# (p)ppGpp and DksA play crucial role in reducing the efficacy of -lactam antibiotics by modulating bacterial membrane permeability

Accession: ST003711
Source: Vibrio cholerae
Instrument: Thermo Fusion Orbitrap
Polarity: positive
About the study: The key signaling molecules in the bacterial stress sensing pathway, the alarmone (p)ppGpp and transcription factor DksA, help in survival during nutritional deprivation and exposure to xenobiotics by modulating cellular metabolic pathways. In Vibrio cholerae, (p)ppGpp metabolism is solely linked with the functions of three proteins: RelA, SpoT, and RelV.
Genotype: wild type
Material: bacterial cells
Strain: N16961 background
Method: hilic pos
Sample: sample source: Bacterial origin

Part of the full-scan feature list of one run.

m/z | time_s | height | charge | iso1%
113.0710 | 1331 | 7.3e3 | - | -
953.2010 | 1333 | 7.8e3 | - | -
886.4937 | 1333 | 6.4e3 | - | -
425.6631 | 1340 | 7.1e3 | - | -
717.3985 | 1340 | 6.4e3 | - | -
95.0686 | 1340 | 6.2e3 | - | -
775.8552 | 1342 | 7.5e3 | - | -
586.4966 | 1342 | 6.4e3 | - | -
760.2206 | 1342 | 6.2e3 | - | -
202.9693 | 1342 | 6.1e3 | - | -
436.6340 | 1344 | 5.9e3 | - | -
477.6298 | 1347 | 6.3e3 | - | -
394.3468 | 1347 | 6.0e3 | - | -
522.5974 | 1354 | 8.6e3 | - | -
869.4833 | 1354 | 7.4e3 | - | -
145.1336 | 1356 | 6.6e3 | - | -
813.7193 | 1356 | 6.0e3 | - | -
936.2662 | 1356 | 5.9e3 | - | -
123.9408 | 1358 | 5.9e3 | - | -
403.6973 | 1360 | 6.1e3 | - | -
117.1136 | 1360 | 6.0e3 | - | -
894.4069 | 1367 | 6.1e3 | - | -
